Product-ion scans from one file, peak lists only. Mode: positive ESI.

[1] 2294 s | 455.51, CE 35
#Peak m/z	RelativeIntensity
269.78	0.212
341.23	0.153
393.99	0.246
396.65	0.567
411.83	1.000
415.58	0.167
437.13	0.215
440.13	0.310
446.20	0.759
446.99	0.395

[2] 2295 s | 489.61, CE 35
#Peak m/z	RelativeIntensity
349.38	0.777
399.10	0.384
415.20	0.427
416.85	0.687
445.15	0.396
446.10	0.523
471.12	1.000
471.96	0.738
480.35	0.463
489.68	0.437

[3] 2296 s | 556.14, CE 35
#Peak m/z	RelativeIntensity
204.10	0.915
317.31	0.928
345.13	0.170
441.00	0.867
445.41	0.634
491.10	0.193
537.73	0.272
538.67	1.000
546.75	0.815
547.58	0.365

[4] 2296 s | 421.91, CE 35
#Peak m/z	RelativeIntensity
171.01	0.012
272.19	0.025
327.90	0.042
336.78	0.021
353.24	0.034
404.15	0.012
412.95	1.000

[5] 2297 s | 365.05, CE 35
#Peak m/z	RelativeIntensity
213.03	0.585
246.93	0.304
305.03	0.319
320.79	1.000
321.82	0.488
347.14	0.525
350.17	0.295
354.79	0.368
355.82	0.708
364.70	0.825

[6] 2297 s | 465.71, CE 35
#Peak m/z	RelativeIntensity
216.12	0.262
288.28	0.122
375.70	0.108
399.19	0.124
401.96	0.117
445.36	0.108
448.06	0.295
450.70	0.149
454.06	1.000
456.52	0.434

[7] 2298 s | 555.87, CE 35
#Peak m/z	RelativeIntensity
204.12	0.884
317.27	1.000
345.05	0.204
440.98	0.860
445.34	0.713
491.10	0.294
537.04	0.233
538.23	0.944
545.92	0.317
547.10	0.997

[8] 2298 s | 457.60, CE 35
#Peak m/z	RelativeIntensity
186.10	0.111
285.24	0.092
288.15	1.000
289.22	0.129
398.30	0.091
439.46	0.161
440.41	0.093
442.25	0.074
447.71	0.117
448.62	0.297

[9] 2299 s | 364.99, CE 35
#Peak m/z	RelativeIntensity
213.01	0.854
319.89	0.603
320.97	0.618
321.89	0.397
337.01	0.406
346.38	0.391
347.17	0.754
355.02	0.452
355.96	0.465
364.94	1.000

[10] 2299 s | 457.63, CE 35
#Peak m/z	RelativeIntensity
186.15	0.086
285.22	0.068
288.28	1.000
289.28	0.101
398.26	0.076
439.17	0.079
440.18	0.125
442.52	0.207
448.57	0.308
449.45	0.096

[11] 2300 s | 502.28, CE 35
#Peak m/z	RelativeIntensity
412.97	0.389
430.20	0.264
457.10	0.340
457.90	0.478
459.01	0.282
483.92	0.630
487.83	0.294
491.26	1.000
492.87	0.680
493.77	0.265

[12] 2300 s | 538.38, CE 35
#Peak m/z	RelativeIntensity
262.25	0.047
283.16	0.047
298.82	0.050
300.94	0.043
447.21	0.048
520.29	0.118
520.97	0.383
528.79	0.454
529.42	1.000
530.10	0.062

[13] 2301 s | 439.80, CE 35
#Peak m/z	RelativeIntensity
394.83	0.143
395.86	0.287
413.76	0.136
421.10	0.364
422.21	0.399
424.98	0.116
430.68	1.000
431.40	0.224
433.19	0.121
440.02	0.238

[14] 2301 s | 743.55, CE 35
#Peak m/z	RelativeIntensity
254.95	0.175
272.34	0.115
436.35	0.134
454.32	0.110
698.94	0.213
699.67	0.366
724.45	0.098
725.57	1.000
726.57	0.098
730.96	0.112

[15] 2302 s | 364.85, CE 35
#Peak m/z	RelativeIntensity
213.01	0.397
271.24	0.363
305.05	0.358
319.53	0.490
320.99	0.657
321.81	0.532
340.49	0.370
346.83	0.694
356.01	0.829
364.65	1.000

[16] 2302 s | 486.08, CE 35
#Peak m/z	RelativeIntensity
226.05	0.095
288.22	1.000
289.36	0.098
342.38	0.076
442.21	0.056
467.28	0.050
468.12	0.069
471.12	0.051
477.05	0.102
485.76	0.056

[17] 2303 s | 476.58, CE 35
#Peak m/z	RelativeIntensity
418.53	0.050
431.82	0.064
433.02	0.071
457.93	0.085
459.29	1.000
461.71	0.050
462.75	0.049
467.21	0.164
467.96	0.211
476.78	0.074

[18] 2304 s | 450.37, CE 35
#Peak m/z	RelativeIntensity
200.06	0.039
228.13	0.053
322.07	0.046
323.03	0.084
385.32	0.039
405.84	0.032
432.00	0.047
434.96	0.059
441.31	1.000
442.11	0.051

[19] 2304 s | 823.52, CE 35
#Peak m/z	RelativeIntensity
275.26	0.191
433.94	0.246
654.33	0.280
670.89	0.178
705.48	0.531
706.57	0.194
749.61	0.259
758.20	0.187
805.58	0.260
811.53	1.000

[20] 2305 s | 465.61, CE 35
#Peak m/z	RelativeIntensity
216.02	0.247
375.92	0.241
402.47	0.208
421.76	0.238
446.96	0.292
448.26	0.519
450.34	0.220
454.21	1.000
455.81	0.241
456.75	0.528

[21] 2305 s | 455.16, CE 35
#Peak m/z	RelativeIntensity
269.94	0.440
388.07	0.187
393.74	0.222
394.40	0.176
396.55	0.616
411.84	0.784
436.37	0.562
437.32	0.362
440.24	0.305
446.05	1.000

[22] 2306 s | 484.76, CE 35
#Peak m/z	RelativeIntensity
356.99	0.462
357.92	0.305
428.46	0.364
440.35	0.649
464.21	0.363
466.28	0.893
467.20	0.735
474.43	0.422
475.43	1.000
476.21	0.462

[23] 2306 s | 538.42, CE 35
#Peak m/z	RelativeIntensity
283.05	0.037
298.68	0.048
300.81	0.040
411.11	0.030
447.27	0.036
520.30	0.100
521.04	0.312
525.08	0.031
529.23	1.000
529.93	0.108

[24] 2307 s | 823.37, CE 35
#Peak m/z	RelativeIntensity
433.95	0.271
454.47	0.412
477.59	0.248
654.54	0.356
705.57	0.670
706.59	0.201
749.43	0.417
805.54	0.339
811.31	1.000
811.99	0.265

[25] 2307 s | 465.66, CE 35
#Peak m/z	RelativeIntensity
216.11	0.208
375.69	0.139
406.50	0.118
421.24	0.127
422.02	0.111
448.22	0.282
454.09	1.000
456.08	0.214
456.75	0.185
465.72	0.129

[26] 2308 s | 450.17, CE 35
#Peak m/z	RelativeIntensity
322.12	0.087
323.05	0.124
385.42	0.068
405.51	0.056
406.79	0.059
432.34	0.067
435.02	0.097
437.75	0.047
440.69	0.294
441.40	1.000

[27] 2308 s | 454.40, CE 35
#Peak m/z	RelativeIntensity
363.96	0.519
381.00	0.141
381.70	0.215
409.90	0.213
410.90	0.140
435.72	0.760
436.47	1.000
439.11	0.137
444.69	0.240
445.60	0.469

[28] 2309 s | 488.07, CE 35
#Peak m/z	RelativeIntensity
354.18	0.741
398.99	0.458
416.84	0.638
444.09	0.716
444.95	0.556
469.57	0.438
470.34	0.833
473.19	0.483
477.93	0.458
479.03	1.000

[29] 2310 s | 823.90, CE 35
#Peak m/z	RelativeIntensity
433.95	0.278
454.55	0.215
477.23	0.150
555.57	0.172
654.47	0.238
705.47	0.541
706.54	0.162
749.58	0.211
805.56	0.218
811.61	1.000

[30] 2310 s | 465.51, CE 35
#Peak m/z	RelativeIntensity
216.08	0.153
288.22	0.112
399.29	0.126
405.85	0.133
420.06	0.104
424.14	0.150
444.95	0.099
448.05	0.262
454.05	1.000
456.55	0.429

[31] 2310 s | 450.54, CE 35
#Peak m/z	RelativeIntensity
200.08	0.034
228.07	0.055
272.16	0.023
322.08	0.020
322.90	0.031
329.26	0.025
385.38	0.026
432.22	0.027
441.26	1.000
441.89	0.127

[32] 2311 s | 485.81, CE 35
#Peak m/z	RelativeIntensity
226.03	0.092
288.22	1.000
342.13	0.064
403.33	0.061
441.42	0.062
442.11	0.130
467.25	0.122
468.19	0.114
473.44	0.068
476.95	0.105

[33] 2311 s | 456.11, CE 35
#Peak m/z	RelativeIntensity
341.53	0.160
388.63	0.244
394.12	0.284
396.96	0.809
411.99	0.917
437.34	0.299
438.31	0.289
440.50	0.654
446.23	0.763
446.95	1.000

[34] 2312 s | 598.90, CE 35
#Peak m/z	RelativeIntensity
514.70	0.368
532.29	0.281
534.49	0.336
535.39	0.316
538.43	0.452
554.82	0.669
556.15	0.826
580.84	0.825
587.33	1.000
589.77	0.848

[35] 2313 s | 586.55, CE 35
#Peak m/z	RelativeIntensity
509.46	0.714
513.72	0.625
522.85	0.602
542.10	0.646
543.06	0.646
568.08	0.904
569.06	0.911
574.32	0.743
577.08	1.000
586.47	0.585

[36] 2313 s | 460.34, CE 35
#Peak m/z	RelativeIntensity
345.28	1.000
385.75	0.158
403.97	0.167
415.13	0.205
415.96	0.241
416.93	0.230
442.32	0.388
443.32	0.466
451.07	0.741
452.74	0.160

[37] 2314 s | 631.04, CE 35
#Peak m/z	RelativeIntensity
502.61	0.273
561.77	0.272
570.15	0.389
571.25	0.388
572.83	0.360
575.34	0.280
587.57	0.322
612.68	0.826
613.63	0.272
621.61	1.000

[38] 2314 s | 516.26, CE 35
#Peak m/z	RelativeIntensity
288.31	0.208
473.00	0.125
497.51	0.112
498.23	0.349
499.34	1.000
501.26	0.195
502.42	0.129
504.97	0.128
506.75	0.141
507.52	0.146

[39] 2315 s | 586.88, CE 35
#Peak m/z	RelativeIntensity
329.29	0.027
395.88	0.131
461.19	0.062
462.15	0.112
467.65	0.097
476.98	0.047
508.80	0.476
509.43	0.060
566.47	1.000
574.49	0.175

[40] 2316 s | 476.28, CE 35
#Peak m/z	RelativeIntensity
356.87	0.033
432.03	0.029
447.85	0.028
457.48	0.029
458.74	0.211
459.35	1.000
464.40	0.042
466.71	0.032
467.37	0.108
468.02	0.051

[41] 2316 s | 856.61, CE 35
#Peak m/z	RelativeIntensity
296.20	0.188
367.19	0.172
385.20	0.173
436.19	0.141
454.32	0.350
472.32	0.190
567.39	0.190
812.63	0.654
838.65	1.000
839.55	0.411

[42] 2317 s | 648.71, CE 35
#Peak m/z	RelativeIntensity
558.11	0.356
584.54	0.315
591.75	0.314
604.08	0.270
630.20	0.971
631.28	0.382
632.38	0.281
636.25	0.558
638.85	0.643
639.50	1.000

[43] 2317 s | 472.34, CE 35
#Peak m/z	RelativeIntensity
255.09	1.000
272.20	0.415
429.09	0.215
454.18	0.788
455.26	0.433
456.18	0.249
460.02	0.428
462.67	0.281
463.38	0.322
464.10	0.198

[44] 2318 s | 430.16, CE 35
#Peak m/z	RelativeIntensity
185.05	0.031
272.19	0.015
286.15	0.019
367.18	0.022
368.33	0.016
385.21	0.032
386.29	0.035
412.21	0.068
420.53	1.000
421.38	0.056

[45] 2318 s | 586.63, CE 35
#Peak m/z	RelativeIntensity
302.73	0.030
329.18	0.040
395.76	0.108
461.19	0.059
462.05	0.164
467.75	0.067
508.90	0.725
566.42	1.000
574.35	0.146
576.93	0.054

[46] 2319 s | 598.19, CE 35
#Peak m/z	RelativeIntensity
524.78	0.272
525.80	0.254
541.20	0.250
553.66	0.454
554.84	0.285
579.46	0.255
580.19	1.000
585.68	0.279
589.59	0.725
597.93	0.412

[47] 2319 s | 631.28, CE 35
#Peak m/z	RelativeIntensity
460.33	0.825
557.73	0.489
558.83	0.605
575.44	0.793
612.59	0.698
613.24	0.514
617.29	0.488
618.96	0.814
621.30	0.550
621.93	1.000

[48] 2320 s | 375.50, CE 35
#Peak m/z	RelativeIntensity
217.96	0.337
248.11	1.000
248.99	0.387
315.67	0.365
330.90	0.566
331.86	0.817
357.08	0.467
357.97	0.348
365.95	0.585
375.82	0.419

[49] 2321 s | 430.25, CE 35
#Peak m/z	RelativeIntensity
185.00	0.026
272.24	0.017
286.19	0.018
367.11	0.019
368.29	0.021
385.32	0.028
386.31	0.037
412.13	0.099
420.60	1.000
421.44	0.079

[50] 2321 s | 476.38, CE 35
#Peak m/z	RelativeIntensity
403.91	0.045
415.58	0.067
433.00	0.055
457.35	0.042
458.59	0.221
459.27	1.000
461.04	0.065
464.27	0.085
466.74	0.083
467.62	0.191

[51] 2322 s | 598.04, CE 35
#Peak m/z	RelativeIntensity
538.25	0.642
553.75	0.698
554.64	0.522
579.35	0.564
580.05	0.614
582.46	0.550
585.98	0.816
588.58	0.851
589.55	1.000
597.89	0.599

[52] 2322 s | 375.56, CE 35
#Peak m/z	RelativeIntensity
118.83	0.402
217.98	0.436
247.96	1.000
249.03	0.486
331.04	0.566
332.00	0.810
356.83	0.538
358.05	0.521
366.18	0.608
375.74	0.385

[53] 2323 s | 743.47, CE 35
#Peak m/z	RelativeIntensity
255.01	0.241
454.19	0.165
671.71	0.156
699.01	0.232
699.68	0.362
724.76	0.533
725.52	1.000
726.54	0.209
730.85	0.214
734.06	0.223

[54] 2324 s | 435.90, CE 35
#Peak m/z	RelativeIntensity
171.02	0.017
199.08	0.044
272.27	0.031
300.32	0.022
350.72	0.018
353.35	0.023
371.31	0.021
418.09	0.018
426.80	1.000
427.41	0.080

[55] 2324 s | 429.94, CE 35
#Peak m/z	RelativeIntensity
185.07	0.030
272.23	0.018
286.24	0.022
367.19	0.028
368.30	0.014
385.30	0.041
386.36	0.018
412.27	0.018
420.28	1.000
421.54	0.012

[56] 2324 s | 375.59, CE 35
#Peak m/z	RelativeIntensity
118.92	0.312
217.98	0.317
247.90	1.000
249.00	0.477
303.97	0.327
331.00	0.584
331.95	0.711
357.07	0.633
358.06	0.388
366.00	0.536

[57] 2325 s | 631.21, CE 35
#Peak m/z	RelativeIntensity
555.00	0.610
557.06	0.458
559.25	0.632
566.61	0.419
567.58	0.436
586.56	0.453
611.61	0.451
612.56	0.658
613.74	1.000
622.41	0.775

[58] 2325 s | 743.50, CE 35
#Peak m/z	RelativeIntensity
255.14	0.157
272.15	0.113
436.11	0.105
681.17	0.125
699.53	0.346
724.78	0.521
725.62	1.000
726.62	0.185
731.01	0.119
734.12	0.280

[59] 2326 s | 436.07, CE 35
#Peak m/z	RelativeIntensity
171.14	0.013
198.99	0.035
272.10	0.027
300.20	0.029
350.71	0.015
353.22	0.020
371.28	0.019
417.61	0.013
426.99	1.000
427.97	0.015

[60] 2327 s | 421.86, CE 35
#Peak m/z	RelativeIntensity
316.80	0.405
330.92	0.825
331.85	1.000
349.67	0.598
377.12	0.473
378.02	0.351
393.14	0.456
403.01	0.490
404.01	0.534
413.03	0.583

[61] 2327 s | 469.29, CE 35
#Peak m/z	RelativeIntensity
240.12	0.285
283.90	0.234
353.08	0.503
408.28	0.301
430.39	0.285
451.19	0.612
454.19	0.251
457.31	0.922
460.18	1.000
460.98	0.418

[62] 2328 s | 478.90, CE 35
#Peak m/z	RelativeIntensity
365.04	0.241
414.92	0.289
434.92	0.268
460.26	0.264
461.28	1.000
463.47	0.312
464.54	0.321
469.50	0.991
470.27	0.329
478.88	0.464

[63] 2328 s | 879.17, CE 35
#Peak m/z	RelativeIntensity
449.19	0.409
509.08	0.930
723.22	1.000
724.31	0.370
733.44	0.297
741.28	0.322
790.52	0.388
806.28	0.840
815.21	0.598
870.18	0.374

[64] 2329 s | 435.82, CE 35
#Peak m/z	RelativeIntensity
171.02	0.016
199.11	0.059
272.21	0.037
282.26	0.020
300.17	0.039
353.16	0.032
371.26	0.017
418.15	0.023
426.80	1.000
427.47	0.093

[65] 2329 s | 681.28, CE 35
#Peak m/z	RelativeIntensity
445.37	0.033
552.51	0.028
555.22	0.023
560.52	0.078
616.56	0.018
662.93	0.051
663.57	0.037
668.26	0.031
671.96	1.000
672.58	0.091

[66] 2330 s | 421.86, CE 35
#Peak m/z	RelativeIntensity
330.88	0.515
331.85	1.000
348.82	0.391
349.67	0.364
377.00	0.395
392.85	0.374
403.04	0.335
404.17	0.651
412.28	0.424
421.86	0.390

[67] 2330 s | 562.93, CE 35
#Peak m/z	RelativeIntensity
472.00	0.093
477.01	0.069
498.64	0.047
518.87	0.059
544.37	0.097
545.24	0.202
550.70	0.045
553.19	0.058
553.84	1.000
554.54	0.145

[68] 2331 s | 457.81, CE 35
#Peak m/z	RelativeIntensity
185.92	0.103
288.09	1.000
329.12	0.120
398.23	0.109
413.95	0.127
439.42	0.280
440.34	0.160
442.65	0.186
448.61	0.376
457.79	0.119

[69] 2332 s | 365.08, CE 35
#Peak m/z	RelativeIntensity
212.92	0.368
294.00	0.303
320.94	0.811
322.00	0.683
338.96	0.282
346.16	0.373
347.20	1.000
355.42	0.685
356.53	0.326
364.97	0.277

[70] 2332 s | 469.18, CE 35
#Peak m/z	RelativeIntensity
239.97	0.516
325.09	0.248
353.17	0.849
408.23	0.376
411.53	0.214
451.22	0.498
457.16	1.000
457.89	0.290
460.18	0.938
460.93	0.251

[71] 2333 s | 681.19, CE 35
#Peak m/z	RelativeIntensity
353.25	0.021
445.52	0.030
552.51	0.024
555.15	0.027
560.48	0.067
607.75	0.018
662.92	0.046
663.53	0.037
668.39	0.037
672.11	1.000

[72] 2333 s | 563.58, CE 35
#Peak m/z	RelativeIntensity
430.03	0.169
472.05	0.330
473.08	0.165
474.08	0.176
477.04	0.450
501.40	0.125
502.14	0.248
545.22	0.297
554.25	1.000
555.05	0.250

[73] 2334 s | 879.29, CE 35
#Peak m/z	RelativeIntensity
449.15	0.272
509.12	1.000
723.30	0.743
724.25	0.306
790.57	0.302
806.34	0.669
814.86	0.366
815.58	0.285
861.48	0.335
870.12	0.348

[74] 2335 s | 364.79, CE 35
#Peak m/z	RelativeIntensity
290.71	0.427
291.94	0.365
303.92	0.608
304.92	0.407
320.09	0.341
320.92	0.536
337.67	0.352
345.90	0.618
347.11	1.000
364.98	0.674

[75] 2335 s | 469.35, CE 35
#Peak m/z	RelativeIntensity
240.06	0.495
283.90	0.244
353.13	0.990
408.15	0.529
408.96	0.269
451.12	0.524
457.15	0.910
457.83	0.251
460.23	1.000
469.13	0.283

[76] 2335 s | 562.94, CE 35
#Peak m/z	RelativeIntensity
430.08	0.081
471.50	0.058
472.13	0.100
476.91	0.108
501.79	0.143
518.93	0.051
544.34	0.089
545.23	0.193
553.79	1.000
554.51	0.254

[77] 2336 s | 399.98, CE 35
#Peak m/z	RelativeIntensity
341.55	0.516
342.92	0.516
355.24	0.431
356.17	0.474
376.89	0.466
381.22	1.000
382.18	0.853
385.23	0.537
390.52	0.708
400.07	0.765

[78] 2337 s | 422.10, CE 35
#Peak m/z	RelativeIntensity
331.74	1.000
332.95	0.346
349.14	0.274
377.92	0.395
378.93	0.307
404.03	0.441
405.08	0.300
412.20	0.411
413.03	0.537
421.97	0.431

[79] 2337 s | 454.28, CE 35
#Peak m/z	RelativeIntensity
209.13	0.153
210.11	0.062
226.23	0.066
270.00	0.096
363.96	0.136
393.80	0.135
435.42	1.000
436.35	0.582
445.27	0.089
445.91	0.225

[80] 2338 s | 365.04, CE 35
#Peak m/z	RelativeIntensity
213.03	0.555
291.21	0.382
293.36	0.432
320.93	1.000
336.67	0.452
337.81	0.346
346.38	0.385
347.16	0.692
355.59	0.371
356.41	0.354

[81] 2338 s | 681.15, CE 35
#Peak m/z	RelativeIntensity
353.28	0.018
445.41	0.027
552.53	0.025
555.19	0.024
560.49	0.071
607.84	0.018
616.44	0.016
663.21	0.078
668.43	0.041
672.00	1.000

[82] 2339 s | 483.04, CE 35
#Peak m/z	RelativeIntensity
240.02	0.417
353.10	0.502
392.90	0.207
438.06	0.263
440.08	0.168
465.28	0.399
471.25	1.000
473.57	0.215
474.26	0.299
482.69	0.228

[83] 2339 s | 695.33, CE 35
#Peak m/z	RelativeIntensity
345.40	0.032
460.47	0.047
473.42	0.048
555.22	0.043
566.37	0.027
575.55	0.023
588.44	0.054
630.46	0.035
677.23	0.105
685.99	1.000

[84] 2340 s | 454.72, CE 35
#Peak m/z	RelativeIntensity
210.15	0.059
269.85	0.158
337.19	0.071
387.90	0.058
394.01	0.127
436.42	1.000
437.34	0.118
439.58	0.065
445.73	0.225
446.54	0.055

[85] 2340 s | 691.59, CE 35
#Peak m/z	RelativeIntensity
333.25	0.390
446.33	0.528
575.39	0.541
581.52	0.655
599.40	0.835
673.33	1.000
676.54	0.561
677.43	0.292
678.99	0.313
682.52	0.479

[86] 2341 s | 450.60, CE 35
#Peak m/z	RelativeIntensity
200.05	0.035
228.10	0.050
322.11	0.050
323.03	0.093
329.11	0.038
385.35	0.037
432.11	0.043
435.50	0.037
441.30	1.000
441.96	0.064

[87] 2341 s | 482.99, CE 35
#Peak m/z	RelativeIntensity
240.07	0.308
353.05	0.542
392.93	0.171
410.22	0.260
437.81	0.236
440.04	0.210
465.33	0.396
471.14	1.000
471.80	0.199
473.50	0.378

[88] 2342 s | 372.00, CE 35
#Peak m/z	RelativeIntensity
244.70	0.843
299.27	0.468
314.81	0.394
328.06	0.443
344.81	0.467
354.23	0.647
362.89	0.757
363.91	0.413
365.97	0.405
371.77	1.000

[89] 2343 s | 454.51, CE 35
#Peak m/z	RelativeIntensity
210.18	0.076
269.96	0.151
337.19	0.070
363.76	0.109
387.92	0.123
393.80	0.155
436.40	1.000
437.29	0.088
442.40	0.068
445.78	0.559

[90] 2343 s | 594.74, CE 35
#Peak m/z	RelativeIntensity
531.16	0.507
534.51	0.664
549.91	0.502
550.84	0.378
576.09	0.360
577.14	0.832
578.82	0.377
579.61	0.729
583.00	1.000
585.52	0.857

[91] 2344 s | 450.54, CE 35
#Peak m/z	RelativeIntensity
200.05	0.034
228.06	0.038
272.15	0.038
321.98	0.051
323.01	0.077
329.33	0.027
432.12	0.059
435.08	0.042
441.30	1.000
442.04	0.034

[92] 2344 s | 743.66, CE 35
#Peak m/z	RelativeIntensity
255.24	0.090
320.20	0.070
436.30	0.105
699.06	0.082
699.76	0.261
725.46	1.000
726.52	0.148
731.03	0.102
733.94	0.361
734.63	0.269

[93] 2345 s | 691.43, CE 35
#Peak m/z	RelativeIntensity
315.17	0.199
333.32	0.298
443.28	0.221
446.37	0.546
575.51	0.676
581.59	0.368
599.46	1.000
605.26	0.259
673.81	0.573
682.63	0.225

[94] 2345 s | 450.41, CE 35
#Peak m/z	RelativeIntensity
322.39	0.105
323.13	0.194
359.97	0.094
381.40	0.094
405.85	0.190
406.91	0.204
429.89	0.100
432.11	0.134
434.57	0.122
441.27	1.000

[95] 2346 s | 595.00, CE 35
#Peak m/z	RelativeIntensity
521.14	0.957
522.55	0.783
530.81	0.714
536.66	0.761
537.68	0.691
576.44	0.997
577.40	1.000
582.53	0.995
584.98	0.686
585.91	0.979

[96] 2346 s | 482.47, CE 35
#Peak m/z	RelativeIntensity
240.05	0.334
325.01	0.328
353.17	0.754
392.91	0.294
410.09	0.227
414.24	0.254
437.33	0.383
469.97	0.266
471.00	1.000
473.70	0.388

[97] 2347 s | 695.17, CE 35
#Peak m/z	RelativeIntensity
460.48	0.053
473.38	0.058
537.22	0.040
555.17	0.050
588.52	0.068
650.51	0.034
676.39	0.033
677.20	0.103
685.86	1.000
686.54	0.058

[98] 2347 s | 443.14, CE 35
#Peak m/z	RelativeIntensity
185.13	0.034
286.12	0.041
335.17	0.044
367.16	0.037
385.10	0.039
399.03	0.073
425.34	0.032
430.54	0.044
433.83	1.000
436.60	0.042

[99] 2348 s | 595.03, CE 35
#Peak m/z	RelativeIntensity
523.79	0.445
539.99	0.425
550.65	0.548
576.94	0.471
577.70	0.427
580.02	0.556
582.65	0.560
583.48	0.399
585.75	1.000
594.80	0.742

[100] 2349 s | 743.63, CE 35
#Peak m/z	RelativeIntensity
255.09	0.149
436.17	0.139
454.30	0.112
681.27	0.125
699.43	0.446
724.91	0.442
725.54	1.000
726.54	0.254
733.93	0.530
734.62	0.408
